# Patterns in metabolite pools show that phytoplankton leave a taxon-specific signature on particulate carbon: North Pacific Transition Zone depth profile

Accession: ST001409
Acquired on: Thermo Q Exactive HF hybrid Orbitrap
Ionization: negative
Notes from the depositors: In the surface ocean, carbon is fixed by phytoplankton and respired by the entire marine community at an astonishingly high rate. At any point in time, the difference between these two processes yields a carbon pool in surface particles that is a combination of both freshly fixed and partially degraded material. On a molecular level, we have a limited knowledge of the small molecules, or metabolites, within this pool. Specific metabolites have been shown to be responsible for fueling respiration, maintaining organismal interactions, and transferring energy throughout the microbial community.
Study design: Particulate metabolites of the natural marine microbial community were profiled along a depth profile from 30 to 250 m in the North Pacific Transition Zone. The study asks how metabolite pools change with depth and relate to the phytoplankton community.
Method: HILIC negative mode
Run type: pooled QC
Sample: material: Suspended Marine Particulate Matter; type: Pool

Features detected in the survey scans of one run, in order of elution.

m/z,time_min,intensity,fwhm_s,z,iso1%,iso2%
329.982,10.90,4.2e4,8,-,-,-
804.669,10.90,3.7e4,13,-,-,-
391.654,10.90,3.7e4,9,-,-,-
534.328,10.90,3.7e4,14,-,-,-
129.940,10.90,3.4e4,22,-,-,-
150.860,10.90,2.9e4,12,-,-,-
532.331,10.90,2.7e4,6,-,-,-
379.491,10.90,2.4e4,12,-,-,-
489.991,10.90,2.2e4,4,-,-,-
70.791,10.90,2.0e4,12,-,-,-
71.099,10.90,1.9e4,8,-,-,-
498.992,10.92,3.5e5,11,1,9,42
515.994,10.92,3.3e5,21,1,52,75
696.000,10.92,3.2e5,12,-,-,-
427.655,10.92,1.5e5,10,-,-,-
552.661,10.92,1.4e5,11,-,-,-
428.320,10.92,1.3e5,8,-,-,-
550.664,10.92,1.1e5,8,-,-,-
697.997,10.92,1.1e5,8,-,-,-
501.654,10.92,9.8e4,10,-,-,-
660.665,10.92,9.5e4,13,-,-,-
677.667,10.92,9.4e4,9,-,-,-
692.006,10.92,8.6e4,10,-,-,-
428.986,10.92,8.6e4,12,-,-,-
730.670,10.92,7.3e4,13,-,-,-
604.999,10.92,7.2e4,7,-,-,-
606.330,10.92,6.4e4,10,-,-,-
800.010,10.92,5.7e4,16,-,-,-
497.993,10.92,5.3e4,8,-,-,-
519.322,10.92,5.2e4,10,-,-,-
479.327,10.92,5.2e4,10,-,-,-
408.655,10.92,5.1e4,12,-,-,-
499.324,10.92,5.0e4,10,-,-,-
799.344,10.92,4.9e4,9,-,-,-
443.325,10.92,4.6e4,12,-,-,-
728.674,10.92,4.5e4,13,-,-,-
679.664,10.92,4.5e4,13,-,-,-
286.913,10.92,4.5e4,5,-,-,-
603.666,10.92,4.4e4,10,-,-,-
607.661,10.92,4.0e4,11,-,-,-
278.477,10.92,2.9e4,15,-,-,-
746.340,10.92,2.9e4,9,-,-,-
467.983,10.92,2.8e4,25,-,-,-
585.999,10.92,2.7e4,9,-,-,-
782.675,10.92,2.0e4,10,-,-,-
499.658,10.94,3.3e5,12,-,-,-
551.995,10.94,1.3e5,12,1,25,94
426.323,10.94,1.0e5,10,-,-,-
446.654,10.94,1.0e5,9,-,-,-
480.658,10.94,9.9e4,10,-,-,-
326.488,10.94,9.0e4,21,-,-,-
409.321,10.94,7.9e4,9,-,-,-
518.657,10.94,7.5e4,11,-,-,-
554.658,10.94,5.6e4,12,-,-,-
360.978,10.94,5.4e4,21,-,-,-
274.483,10.94,5.1e4,21,-,-,-
463.490,10.94,3.9e4,15,-,-,-
656.671,10.94,3.7e4,11,-,-,-
488.993,10.94,3.2e4,13,-,-,-
535.658,10.94,3.2e4,11,-,-,-
569.662,10.94,2.8e4,7,-,-,-
411.984,10.95,2.8e5,22,-,-,-
408.988,10.95,2.6e5,21,-,-,-
384.484,10.95,2.1e5,17,-,-,-
696.666,10.95,2.1e5,13,-,-,-
148.863,10.95,1.9e5,16,-,-,-
553.326,10.95,1.3e5,12,-,-,-
154.017,10.95,1.1e5,7,-,-,-
641.000,10.95,1.1e5,12,-,-,-
276.480,10.95,9.1e4,16,-,-,-
275.481,10.95,8.6e4,17,-,-,-
481.989,10.95,8.6e4,11,-,-,-
657.336,10.95,7.1e4,11,-,-,-
463.656,10.95,7.0e4,11,-,-,-
429.652,10.95,6.9e4,11,-,-,-
623.331,10.95,6.3e4,8,-,-,-
698.664,10.95,5.6e4,12,-,-,-
430.318,10.95,4.2e4,10,-,-,-
143.969,10.95,4.1e4,17,-,-,-
787.667,10.95,3.9e4,9,-,-,-
440.483,10.95,3.7e4,6,-,-,-
494.485,10.95,3.5e4,13,-,-,-
749.668,10.95,3.2e4,14,-,-,-
84.950,10.95,2.5e4,10,-,-,-
91.966,10.97,3.7e5,22,-,-,-
694.003,10.97,2.9e5,12,1,17,-
500.323,10.97,2.3e5,11,-,-,-
160.841,10.97,2.2e5,7,-,-,-
162.838,10.97,1.7e5,4,-,-,-
197.808,10.97,1.5e5,5,-,-,-
496.995,10.97,1.5e5,12,-,-,-
245.044,10.97,1.4e5,7,-,-,-
445.989,10.97,1.3e5,10,-,-,-
783.008,10.97,1.2e5,15,-,-,-
444.657,10.97,1.2e5,10,-,-,-
445.323,10.97,1.2e5,10,-,-,-
195.811,10.97,1.0e5,4,-,-,-
676.335,10.97,9.6e4,10,-,-,-
766.005,10.97,9.2e4,13,-,-,-
838.507,10.97,8.4e4,9,1,43,33
834.680,10.97,7.3e4,14,3,117,-
514.661,10.97,6.6e4,9,-,-,-
821.671,10.97,6.5e4,12,-,-,-
803.338,10.97,5.8e4,14,-,-,-
643.663,10.97,5.8e4,12,-,-,-
841.336,10.97,5.6e4,5,-,-,-
462.325,10.97,5.6e4,10,-,-,-
447.320,10.97,5.5e4,8,-,-,-
586.665,10.97,5.5e4,7,-,-,-
461.659,10.97,5.3e4,11,-,-,-
622.666,10.97,5.2e4,12,-,-,-
819.010,10.97,4.6e4,8,-,-,-
639.002,10.97,4.6e4,12,-,-,-
818.343,10.97,4.2e4,12,-,-,-
392.319,10.97,4.0e4,9,-,-,-
424.992,10.97,3.6e4,10,-,-,-
411.319,10.97,3.3e4,6,-,-,-
838.257,10.97,2.6e4,7,-,-,-
498.326,10.98,3.3e5,11,-,-,-
695.335,10.98,2.9e5,12,-,-,-
693.337,10.98,2.1e5,14,1,21,-
437.487,10.98,2.0e5,17,-,-,-
838.673,10.98,1.8e5,14,3,90,-
785.005,10.98,1.7e5,14,-,-,-
426.989,10.98,1.5e5,11,-,-,-
697.332,10.98,1.4e5,11,-,-,-
517.325,10.98,1.4e5,10,-,-,-
783.674,10.98,1.2e5,11,-,-,-
765.340,10.98,1.1e5,12,-,-,-
659.333,10.98,1.1e5,13,-,-,-
481.324,10.98,1.0e5,10,-,-,-
731.335,10.98,9.5e4,12,-,-,-
764.675,10.98,8.7e4,9,-,-,-
605.664,10.98,8.5e4,7,-,-,-
479.992,10.98,8.2e4,10,-,-,-
640.334,10.98,8.1e4,11,-,-,-
675.669,10.98,7.5e4,13,-,-,-
837.508,10.98,7.4e4,9,-,-,-
642.997,10.98,7.3e4,12,-,-,-
802.007,10.98,7.3e4,11,-,-,-
834.014,10.98,6.8e4,16,-,-,-
749.003,10.98,6.5e4,4,-,-,-
729.339,10.98,6.3e4,9,-,-,-
836.510,10.98,6.2e4,10,-,-,-
764.008,10.98,6.1e4,14,-,-,-
589.994,10.98,5.7e4,10,-,-,-
820.339,10.98,5.7e4,10,-,-,-
502.320,10.98,5.7e4,9,-,-,-
483.321,10.98,5.3e4,8,-,-,-
732.667,10.98,5.1e4,13,-,-,-
842.002,10.98,5.0e4,15,-,-,-
386.481,10.98,5.0e4,9,-,-,-
696.998,10.98,4.5e4,11,-,-,-
486.497,10.98,4.3e4,25,-,-,-
447.986,10.98,4.2e4,12,-,-,-
495.664,10.98,4.1e4,7,-,-,-
392.985,10.98,4.1e4,7,-,-,-
733.332,10.98,3.9e4,10,-,-,-
243.099,10.98,3.3e4,10,-,-,-
644.329,10.98,3.3e4,9,-,-,-
549.333,10.98,3.3e4,6,-,-,-
163.043,10.98,2.8e4,6,-,-,-
872.677,10.98,2.7e4,11,-,-,-
680.329,10.98,2.7e4,4,-,-,-
705.000,10.98,2.6e4,8,-,-,-
626.660,10.98,2.5e4,10,-,-,-
838.008,11.00,3.4e5,15,1,49,-
694.669,11.00,2.9e5,13,1,21,-
490.491,11.00,2.6e5,21,-,-,-
497.660,11.00,2.6e5,11,1,24,-
410.985,11.00,2.1e5,16,-,-,-
488.494,11.00,1.9e5,21,-,-,-
837.009,11.00,1.7e5,15,3,123,-
465.986,11.00,1.5e5,21,-,-,-
516.659,11.00,1.5e5,11,-,-,-
146.966,11.00,1.4e5,22,-,-,-
551.330,11.00,1.3e5,10,-,-,-
659.999,11.00,1.3e5,9,-,-,-
784.339,11.00,1.1e5,13,-,-,-
801.342,11.00,1.0e5,12,-,-,-
515.328,11.00,1.0e5,11,-,-,-
732.002,11.00,9.7e4,16,-,-,-
641.664,11.00,9.5e4,13,-,-,-
766.671,11.00,9.4e4,13,-,-,-
443.991,11.00,8.9e4,9,-,-,-
800.675,11.00,8.0e4,9,-,-,-
768.002,11.00,7.9e4,10,-,-,-
642.331,11.00,7.8e4,12,-,-,-
304.978,11.00,7.4e4,24,-,-,-
678.332,11.00,7.1e4,10,-,-,-
587.996,11.00,6.6e4,9,-,-,-
781.011,11.00,6.5e4,9,1,80,-
464.321,11.00,6.3e4,11,-,-,-
425.657,11.00,6.0e4,10,-,-,-
410.653,11.00,5.9e4,8,-,-,-
748.336,11.00,5.7e4,7,-,-,-
587.331,11.00,5.4e4,10,-,-,-
606.995,11.00,5.2e4,13,-,-,-
604.333,11.00,4.9e4,12,-,-,-
639.668,11.00,4.8e4,11,-,-,-
